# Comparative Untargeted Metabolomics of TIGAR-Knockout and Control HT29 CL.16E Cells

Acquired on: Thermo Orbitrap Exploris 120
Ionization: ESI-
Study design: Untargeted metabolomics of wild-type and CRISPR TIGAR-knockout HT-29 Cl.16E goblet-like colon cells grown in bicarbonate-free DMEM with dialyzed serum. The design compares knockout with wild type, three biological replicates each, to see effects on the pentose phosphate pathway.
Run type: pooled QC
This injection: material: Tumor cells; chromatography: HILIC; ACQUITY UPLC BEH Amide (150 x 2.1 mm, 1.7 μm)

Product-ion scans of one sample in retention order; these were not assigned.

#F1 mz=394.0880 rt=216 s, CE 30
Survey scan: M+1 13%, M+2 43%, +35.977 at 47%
272.1152 2
218.1038 27
203.0865 54
202.0788 100
201.0716 4
168.9967 14
152.9958 32
146.0826 4
112.0410 3
88.0403 20

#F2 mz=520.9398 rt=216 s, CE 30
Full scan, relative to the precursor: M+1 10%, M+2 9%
329.9837 1
328.9810 17
203.0864 7
202.0788 14
153.9994 2
152.9958 100
78.9589 2

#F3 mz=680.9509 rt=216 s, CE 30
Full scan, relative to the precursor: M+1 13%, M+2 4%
413.6954 2
394.1729 2
329.0309 2
328.9812 34
203.0859 43
202.0788 88
201.0716 3
152.9958 100
101.0245 3
78.9594 2

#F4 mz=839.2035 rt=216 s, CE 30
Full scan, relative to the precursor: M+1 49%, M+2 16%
370.1797 6
307.1123 5
236.0398 7
229.1348 7
203.0861 50
202.0788 100
201.0713 4
192.0488 8
152.9968 3
140.0351 2

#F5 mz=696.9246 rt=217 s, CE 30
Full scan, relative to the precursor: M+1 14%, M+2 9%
388.6571 2
328.9803 5
255.2343 4
203.0860 49
202.0788 100
202.0588 2
201.0722 4
152.9957 16
113.0246 2
101.0245 2

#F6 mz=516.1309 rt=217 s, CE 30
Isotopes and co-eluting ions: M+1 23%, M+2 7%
407.9381 5
227.0672 3
224.0677 7
203.0860 17
202.0788 33
183.0779 2
153.9993 2
152.9958 100
143.0462 2
78.9592 2

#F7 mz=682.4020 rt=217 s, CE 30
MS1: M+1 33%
477.3436 2
203.0864 53
202.0788 100
201.0709 4
179.0565 2
161.0457 2
143.0357 4
113.0240 3
101.0243 8
89.0247 5

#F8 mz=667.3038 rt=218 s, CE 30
326.1437 2
254.1390 2
203.0864 48
202.0788 100
201.0700 3
196.1344 4
192.0486 14
171.1026 6
74.0071 6
70.9928 2

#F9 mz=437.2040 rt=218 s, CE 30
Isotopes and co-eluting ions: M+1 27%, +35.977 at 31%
203.0862 53
202.0788 100
197.0938 5
152.9961 5
147.8322 4
126.0570 4
108.1271 3
82.0041 4

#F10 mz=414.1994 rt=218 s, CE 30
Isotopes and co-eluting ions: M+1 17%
414.1944 7
203.0865 53
202.1019 6
202.0788 100
202.0567 3
201.0707 5
200.1047 8
88.0405 5
84.0119 3
68.9393 3

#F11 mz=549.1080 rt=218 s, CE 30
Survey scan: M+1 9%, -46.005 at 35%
241.0463 7
227.0670 5
224.0681 13
211.0728 6
211.0018 5
203.0862 46
202.0788 100
202.0553 5
201.0725 4
195.0411 6

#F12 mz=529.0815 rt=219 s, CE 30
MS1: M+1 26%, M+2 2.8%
467.2603 3
354.0515 12
353.0480 100
224.0670 8
211.0011 11
203.0861 14
202.0788 28
180.0783 4
146.0461 4
143.0462 3

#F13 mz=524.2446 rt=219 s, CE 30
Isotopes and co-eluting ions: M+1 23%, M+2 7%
306.0767 9
272.0893 5
211.0019 19
203.0867 45
202.1020 5
202.0788 100
202.0553 6
152.9962 12
143.0467 5
128.0357 6

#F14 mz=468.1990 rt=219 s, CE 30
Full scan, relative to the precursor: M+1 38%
247.1094 10
247.0731 3
220.8819 3
213.1084 3
211.0013 10
203.9556 4
203.0863 52
202.0788 100
201.0701 6
64.9820 3

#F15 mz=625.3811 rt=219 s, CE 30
253.0935 5
227.2026 11
211.0017 11
203.0863 46
202.0788 100
202.0551 6
143.0353 5
101.0247 6
89.0244 5
87.0089 5

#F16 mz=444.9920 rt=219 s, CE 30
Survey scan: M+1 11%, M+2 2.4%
292.1304 1
212.0042 2
211.0278 3
211.0012 100
203.0863 26
202.1021 3
202.0788 48

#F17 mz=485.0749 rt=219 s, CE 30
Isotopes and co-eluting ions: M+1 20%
228.0444 5
224.0685 15
212.0048 5
211.0271 3
211.0013 100
203.0861 29
202.0788 52
200.0501 4
180.0782 4
144.0242 4

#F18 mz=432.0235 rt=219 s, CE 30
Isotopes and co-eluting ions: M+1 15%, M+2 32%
267.1339 3
249.1241 3
223.1450 2
212.0045 3
211.0010 100
203.0860 3
202.0788 5
157.0253 3
119.0168 2
113.0356 2

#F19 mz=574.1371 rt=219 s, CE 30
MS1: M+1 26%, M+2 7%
224.9695 3
214.0819 3
212.0042 3
211.0269 4
211.0014 100
203.0865 44
202.9790 3
202.0788 89
202.0552 6
198.0320 5

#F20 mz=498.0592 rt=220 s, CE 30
211.9583 30
211.0011 41
210.9493 24
209.9633 18
208.9555 23
203.0869 53
202.0788 100
172.9410 10
171.9432 11
166.9098 7

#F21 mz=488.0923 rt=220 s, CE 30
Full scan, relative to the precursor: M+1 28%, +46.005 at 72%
289.9284 9
224.0674 17
211.0011 23
209.9626 33
208.9543 17
203.0864 53
202.0788 100
200.0504 8
198.0332 12
164.9134 26

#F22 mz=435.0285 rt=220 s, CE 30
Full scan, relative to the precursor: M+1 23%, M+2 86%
211.0008 7
203.0867 16
202.0788 31
201.0341 3
199.0362 5
198.0329 100
181.0064 19
162.0559 7
114.0566 2
72.0090 7

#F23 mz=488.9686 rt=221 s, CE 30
290.9260 19
289.9276 17
210.9610 27
209.9625 67
208.9548 33
203.0861 56
202.0788 100
198.0326 25
165.9113 25
164.9144 45

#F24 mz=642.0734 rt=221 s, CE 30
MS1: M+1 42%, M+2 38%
421.0515 19
420.0573 4
419.0545 10
203.0859 6
202.0788 14
201.0330 4
200.0297 43
199.0361 12
198.0327 100
162.0560 4

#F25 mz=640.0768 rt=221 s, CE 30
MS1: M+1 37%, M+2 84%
419.0540 19
203.0866 34
202.1020 3
202.0788 61
202.0551 4
201.0711 3
201.0337 5
199.0368 6
198.0327 100
181.0064 3

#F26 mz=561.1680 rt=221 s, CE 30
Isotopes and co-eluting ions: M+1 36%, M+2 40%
242.1035 36
224.0942 11
203.0869 47
202.1022 5
202.0788 100
201.0336 10
198.1137 7
198.0329 65
181.0069 7
126.0567 7

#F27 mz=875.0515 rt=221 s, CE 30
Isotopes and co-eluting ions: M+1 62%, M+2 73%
419.0522 11
327.9669 7
254.9515 8
211.9597 9
209.9627 13
203.0861 50
202.0788 100
201.0334 9
200.0293 15
198.0327 71

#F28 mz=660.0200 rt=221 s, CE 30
299.9265 9
297.9286 36
295.9318 11
215.9526 10
213.9544 15
203.0859 48
202.0788 100
201.0328 12
200.0293 16
198.0326 14

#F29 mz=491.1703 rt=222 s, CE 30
291.9266 4
211.9587 11
209.9623 11
208.9549 6
203.0860 25
202.0788 45
198.0333 5
166.9096 7
164.9142 6
128.0353 100

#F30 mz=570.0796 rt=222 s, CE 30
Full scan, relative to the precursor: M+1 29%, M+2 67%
371.9945 5
349.0562 11
313.0153 3
203.0866 45
202.0788 100
201.0336 6
200.0314 2
198.0327 10
135.0301 3
128.0354 49

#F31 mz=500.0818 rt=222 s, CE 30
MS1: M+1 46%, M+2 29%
280.0616 4
279.0597 21
224.0679 6
203.0866 46
202.0788 100
201.0694 4
201.0329 4
129.0396 3
128.0353 76
61.9885 7

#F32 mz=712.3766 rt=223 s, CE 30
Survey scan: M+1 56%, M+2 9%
252.2653 3
203.0857 52
202.0788 100
201.0701 4
201.0331 4
189.0306 2
128.0352 53
125.9668 2

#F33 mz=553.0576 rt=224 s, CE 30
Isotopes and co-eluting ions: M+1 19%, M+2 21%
269.0010 6
262.0237 12
256.0397 3
227.0681 4
224.0675 19
203.0863 51
202.0788 100
201.0722 4
201.0340 3
180.0784 4

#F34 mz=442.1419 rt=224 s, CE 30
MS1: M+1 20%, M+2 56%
268.1306 3
224.0681 3
203.0864 52
202.0788 100
202.0587 2
201.0718 4
201.0351 2
152.9968 2
141.0670 2
61.9884 4

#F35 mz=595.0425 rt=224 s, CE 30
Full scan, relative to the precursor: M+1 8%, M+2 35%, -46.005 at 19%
312.0094 2
280.0377 6
278.0220 4
246.0495 8
224.0676 12
203.0861 46
202.0788 100
201.0704 4
201.0339 4
180.0788 3

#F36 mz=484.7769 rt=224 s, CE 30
339.3003 6
270.1567 10
228.1355 7
224.0669 12
203.0860 49
202.0788 100
201.0710 5
201.0327 4
180.0780 4
177.9906 9

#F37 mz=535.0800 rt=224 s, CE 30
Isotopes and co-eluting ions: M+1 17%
253.0468 7
241.0477 4
225.0523 5
224.0674 3
203.0863 54
202.0788 100
201.0708 5
201.0339 4
198.0338 5
183.0788 3

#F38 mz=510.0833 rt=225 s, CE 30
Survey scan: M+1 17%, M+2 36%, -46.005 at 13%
247.0329 6
246.0494 100
225.0513 34
224.0675 28
219.0385 26
205.0228 7
203.0865 16
202.0788 30
180.0778 12
125.0356 10

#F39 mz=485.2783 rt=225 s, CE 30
485.2812 5
339.3033 5
270.1579 10
228.1364 5
224.0688 10
203.0859 51
202.0788 100
201.0701 5
200.0504 5
177.9909 9

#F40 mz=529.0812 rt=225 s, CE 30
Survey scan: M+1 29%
262.0234 2
253.0475 4
225.0501 6
224.0680 4
203.0865 55
202.0788 100
201.0707 5
201.0348 2
180.0791 2
144.0242 3

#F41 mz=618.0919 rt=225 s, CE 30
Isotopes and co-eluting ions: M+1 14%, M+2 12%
328.0222 43
257.0201 11
252.9914 4
235.0401 4
225.0514 3
224.0685 9
203.0863 44
202.0788 100
201.0710 4
180.0782 5

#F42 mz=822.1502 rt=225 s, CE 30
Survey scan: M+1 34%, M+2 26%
709.1530 2
319.2404 2
306.0402 25
246.0514 6
224.0676 8
203.0861 53
202.0788 100
201.0711 4
201.0340 2
180.0784 2

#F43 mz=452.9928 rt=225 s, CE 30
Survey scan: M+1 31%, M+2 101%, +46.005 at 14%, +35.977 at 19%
231.0807 6
225.0531 7
209.9625 10
208.9546 22
203.0863 57
202.0788 100
201.0713 4
125.0360 3
120.9238 4
118.9082 3

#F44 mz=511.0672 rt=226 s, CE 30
247.0344 15
246.0497 68
225.0515 76
224.0685 16
219.0390 21
205.0240 14
203.0866 56
202.0788 100
180.0782 7
125.0358 20

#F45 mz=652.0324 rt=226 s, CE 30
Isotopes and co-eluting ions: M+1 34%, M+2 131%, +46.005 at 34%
536.7381 3
484.3051 4
225.0511 4
224.0675 5
209.9640 15
208.9540 7
203.0858 54
202.0788 100
198.0343 7

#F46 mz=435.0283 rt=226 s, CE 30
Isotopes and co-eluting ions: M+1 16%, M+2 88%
213.1239 6
203.0860 55
202.0788 100
201.0712 6
198.0326 42
181.0059 6
166.0619 3
73.0171 3

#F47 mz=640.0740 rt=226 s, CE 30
419.0537 14
344.0319 7
328.0220 100
257.0210 20
246.0492 5
224.0674 5
203.0868 12
202.0788 25
198.0326 72
94.9971 6

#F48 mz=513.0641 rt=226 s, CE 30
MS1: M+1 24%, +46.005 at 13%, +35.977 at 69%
247.0334 6
246.0497 15
226.0545 6
225.0513 21
224.0693 6
205.0223 5
203.0864 48
202.1020 6
202.0788 100
125.0359 11

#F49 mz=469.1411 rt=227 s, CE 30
247.0326 5
246.0498 16
219.0388 7
205.0235 10
203.0867 47
202.0788 100
201.0711 7
126.0551 3
108.8468 3
61.9883 8

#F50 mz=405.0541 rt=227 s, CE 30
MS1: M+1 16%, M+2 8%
256.0398 7
246.0495 5
224.0683 17
203.0867 53
202.1020 5
202.0788 100
180.0784 7
149.0379 4
148.0076 16
105.9968 4

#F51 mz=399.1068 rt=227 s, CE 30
373.0249 3
242.1037 12
224.0925 6
203.0865 45
202.1021 5
202.0788 100
198.1147 3
126.0570 4
97.0050 4
61.9883 17

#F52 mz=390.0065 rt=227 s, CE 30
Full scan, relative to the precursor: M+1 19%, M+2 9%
313.0146 16
203.0867 47
202.0788 100
201.0714 6
57.9759 14

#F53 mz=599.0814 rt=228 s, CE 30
306.0772 9
272.0902 5
210.0885 5
203.0863 47
202.0788 100
201.0715 4
160.0079 3
157.0367 20
143.0468 8
128.0353 9

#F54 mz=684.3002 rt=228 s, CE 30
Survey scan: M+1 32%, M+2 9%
654.2906 8
409.3380 3
398.2073 3
238.0822 3
203.0862 53
202.0788 100
201.0695 5

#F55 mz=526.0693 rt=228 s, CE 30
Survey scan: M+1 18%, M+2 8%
441.9606 3
299.0325 4
297.0162 9
246.0491 6
235.0365 3
225.0531 4
203.0863 64
202.0788 100
202.0574 3
201.0707 3

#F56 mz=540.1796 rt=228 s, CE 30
366.1623 5
306.0776 3
280.0379 4
246.0499 5
203.0863 53
202.0788 100
202.0552 6
160.0079 3
148.9802 3
128.0361 3

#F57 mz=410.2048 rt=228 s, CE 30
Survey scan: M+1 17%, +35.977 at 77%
217.0117 3
214.1202 3
203.0863 50
202.0788 100
202.0552 6
201.0698 3
141.1622 3
134.9164 3
61.9882 3

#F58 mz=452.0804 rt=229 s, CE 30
238.0822 3
208.9546 4
203.0863 55
202.0788 100
202.0553 6
201.0721 3
192.0341 10
87.0091 3
81.9966 3
52.9132 3

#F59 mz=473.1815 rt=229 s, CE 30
203.0863 55
202.0788 100
202.0551 4
201.0727 4

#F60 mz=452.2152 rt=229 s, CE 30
227.0655 3
213.1242 3
208.9554 4
203.0862 50
203.0600 3
203.0517 3
202.0788 100
192.0341 7
180.7973 3
114.0564 3

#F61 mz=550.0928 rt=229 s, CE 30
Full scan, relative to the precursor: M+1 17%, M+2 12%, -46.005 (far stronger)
329.0073 4
241.0475 5
203.0860 53
202.0788 100
195.0405 5
169.0632 3
152.0352 3
148.0037 2

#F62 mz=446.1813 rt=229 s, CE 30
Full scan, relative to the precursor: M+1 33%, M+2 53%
225.0891 4
203.0859 53
202.0788 100
201.0694 3
145.1424 2
71.0836 3
61.9885 3

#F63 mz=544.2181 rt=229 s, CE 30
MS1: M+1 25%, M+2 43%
536.7347 4
203.0863 53
202.1018 6
202.0788 100
202.0554 6
201.0716 5
150.9827 3
83.9334 3

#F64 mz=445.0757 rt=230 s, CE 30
387.1636 2
307.0503 3
203.0863 49
202.0788 100
201.0721 4

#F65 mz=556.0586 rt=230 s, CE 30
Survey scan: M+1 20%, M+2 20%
460.9288 3
265.0241 6
262.0244 6
227.0678 6
224.0685 9
203.0864 58
202.1020 4
202.0788 100
201.0715 9
105.9971 3

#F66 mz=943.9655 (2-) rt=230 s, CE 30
1500.4954 4
1146.7479 4
1024.6013 5
762.2905 4
716.6016 4
395.7148 4
203.0868 60
202.1016 6
202.0788 100
201.0704 4

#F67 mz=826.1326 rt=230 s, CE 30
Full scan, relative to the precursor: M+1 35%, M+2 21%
718.9053 3
308.0298 3
307.0234 39
225.0516 35
225.0262 5
203.0862 56
202.0788 100
201.0724 3
128.9267 3
125.0359 4

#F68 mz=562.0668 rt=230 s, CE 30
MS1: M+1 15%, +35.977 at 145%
253.0223 3
249.0490 5
246.0500 16
204.1332 3
203.0862 55
202.0788 100
202.0551 4
201.0706 5
198.0323 5
155.1457 3

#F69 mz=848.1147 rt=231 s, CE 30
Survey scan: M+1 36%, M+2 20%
329.0084 8
307.0261 11
258.0569 10
256.0399 6
227.0668 6
225.0513 6
224.0682 14
203.0862 52
202.0788 100
201.0712 6

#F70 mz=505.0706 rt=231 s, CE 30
225.0530 9
224.0682 10
213.0517 9
203.0865 49
202.0788 100
201.0710 4
195.0410 5
185.0573 8
160.0074 7
113.0359 10

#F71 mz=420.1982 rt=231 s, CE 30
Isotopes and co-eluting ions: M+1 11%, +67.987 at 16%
203.0857 53
202.1020 6
202.0788 100
202.0552 6
201.0706 8
200.0291 4
199.1087 8
198.0327 8
100.0404 5
80.9654 7

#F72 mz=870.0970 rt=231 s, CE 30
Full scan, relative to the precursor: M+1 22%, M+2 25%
540.0840 49
312.0101 13
307.0243 64
280.0377 20
249.0482 17
246.0492 14
225.0516 51
224.0674 22
203.0864 52
202.0788 100

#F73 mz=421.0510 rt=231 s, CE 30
391.8851 3
213.0782 4
203.0867 53
202.0788 100
200.0306 5
199.1090 7
198.0318 5
100.0407 3
80.9651 8
62.9205 3

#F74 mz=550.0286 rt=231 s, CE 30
329.0082 10
279.0247 3
241.0477 5
203.0860 62
202.0788 100
201.0719 3
169.0617 3
141.0676 3
110.9163 3

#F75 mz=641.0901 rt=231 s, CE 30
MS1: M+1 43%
329.0063 5
203.0863 52
202.0788 100
201.0672 4
121.9350 3
94.9970 5
86.9642 3
70.9456 2

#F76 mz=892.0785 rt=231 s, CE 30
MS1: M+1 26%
577.1653 3
540.0858 7
529.4747 3
329.0080 6
280.0363 3
249.0484 4
203.0860 51
202.0788 100
202.0552 5
201.0709 5

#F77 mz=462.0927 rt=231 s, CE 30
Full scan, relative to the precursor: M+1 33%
462.0957 9
328.1148 3
262.1119 3
203.0862 53
202.0788 100
202.0552 6
201.0718 5
169.1833 3
77.0462 3

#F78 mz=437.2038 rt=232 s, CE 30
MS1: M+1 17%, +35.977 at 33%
212.9672 2
203.0861 55
202.0788 100
197.0940 4
140.1168 2
126.0559 4

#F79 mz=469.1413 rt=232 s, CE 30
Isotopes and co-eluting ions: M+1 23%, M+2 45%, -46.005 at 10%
313.1408 17
295.1301 23
224.0679 7
203.0863 56
202.1020 5
202.0788 100
197.0930 20
168.0652 5
128.0353 6
61.9882 20

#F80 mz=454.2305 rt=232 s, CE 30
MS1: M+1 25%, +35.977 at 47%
324.0321 3
203.0861 56
202.0788 100
201.0709 5
152.9961 5

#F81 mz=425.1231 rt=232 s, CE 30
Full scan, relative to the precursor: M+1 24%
277.1092 2
232.8621 3
203.0864 53
202.1021 6
202.0788 100
201.0709 7
171.8552 3
61.9884 24

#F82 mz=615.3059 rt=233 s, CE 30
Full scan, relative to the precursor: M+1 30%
345.8316 3
306.0774 6
272.0885 4
265.8597 3
209.8991 3
203.0864 48
202.0788 100
202.0550 4
201.0713 3
128.0347 3

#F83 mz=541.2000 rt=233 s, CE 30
253.0280 7
249.0494 43
246.0501 10
227.0680 6
203.0866 55
202.1023 5
202.0788 100
201.0716 6
196.1352 10
160.0075 7

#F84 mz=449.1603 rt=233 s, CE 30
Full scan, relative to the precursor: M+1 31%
431.1546 3
267.1341 5
249.1262 4
203.0859 48
202.0788 100
201.0710 9
194.0910 3
154.8955 3
78.9592 12

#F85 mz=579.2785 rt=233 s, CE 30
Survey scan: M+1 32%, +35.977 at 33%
203.0868 51
202.0788 100
201.0728 4
172.8589 3
90.0120 3
89.0458 2

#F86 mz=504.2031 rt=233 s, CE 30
384.1752 4
328.2186 3
224.0676 5
203.0863 50
202.1023 6
202.0788 100
202.0572 3
201.0715 5
195.0411 3
98.0251 3

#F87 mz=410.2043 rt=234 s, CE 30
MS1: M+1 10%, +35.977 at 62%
316.7916 4
203.0855 54
202.0788 100
201.0702 6
182.0925 4
119.0172 4
93.1273 3
92.9131 3

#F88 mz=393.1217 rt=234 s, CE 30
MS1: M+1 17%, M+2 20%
324.1007 3
318.9450 3
203.0866 57
202.0788 100
201.0715 4
191.0757 3

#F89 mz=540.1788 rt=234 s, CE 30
315.0102 6
312.0099 6
280.0366 14
253.0257 12
249.0490 48
246.0495 22
227.0680 6
224.0680 10
203.0862 57
202.0788 100

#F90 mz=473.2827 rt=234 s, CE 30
473.2792 13
203.0862 57
202.0788 100
202.0553 6
125.9937 3
61.9886 3

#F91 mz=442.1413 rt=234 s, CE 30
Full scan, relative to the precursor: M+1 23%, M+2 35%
347.2583 3
268.1311 6
203.0864 46
202.1021 6
202.0788 100
201.0710 4
107.9309 3
99.9934 3

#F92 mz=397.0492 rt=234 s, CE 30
295.1446 3
268.7198 2
242.1027 5
203.0863 45
202.0788 100
201.0707 5
171.9736 4
124.0078 9
61.9887 5

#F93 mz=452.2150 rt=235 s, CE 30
379.1008 3
248.5607 3
203.0861 52
202.0788 100
77.3367 3
74.2882 3

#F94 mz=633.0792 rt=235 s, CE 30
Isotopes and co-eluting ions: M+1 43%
554.9539 3
327.0289 5
278.8697 3
253.0463 5
226.2435 3
203.0861 54
202.1020 6
202.0788 100
201.0708 3

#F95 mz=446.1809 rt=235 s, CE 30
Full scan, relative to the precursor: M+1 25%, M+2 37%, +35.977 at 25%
289.8883 4
203.0869 47
202.0788 100
202.0552 6
201.0708 6
82.9477 3
73.0290 3

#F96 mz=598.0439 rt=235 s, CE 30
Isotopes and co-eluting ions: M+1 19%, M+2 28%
218.9209 2
203.0860 54
202.0788 100
201.0694 5

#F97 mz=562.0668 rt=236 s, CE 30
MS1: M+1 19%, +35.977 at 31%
280.0380 10
278.0218 11
249.0492 44
246.0497 100
227.0664 12
224.0681 11
219.0389 22
203.0867 45
202.0788 99
198.0330 14

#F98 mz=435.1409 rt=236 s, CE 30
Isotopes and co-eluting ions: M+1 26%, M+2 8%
350.6822 3
259.1091 3
203.0865 57
202.1020 5
202.0788 100
201.0700 3
113.0246 7
69.8892 3

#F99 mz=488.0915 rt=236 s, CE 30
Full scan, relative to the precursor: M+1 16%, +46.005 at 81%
410.4922 3
272.9735 3
224.0680 3
203.0864 41
202.0788 100
201.0723 6
145.1279 3
141.1619 3
122.9927 2

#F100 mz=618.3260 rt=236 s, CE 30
272.0891 5
254.0792 3
210.0890 3
203.0864 53
202.0788 100
179.0472 4
143.0464 7
128.0354 4
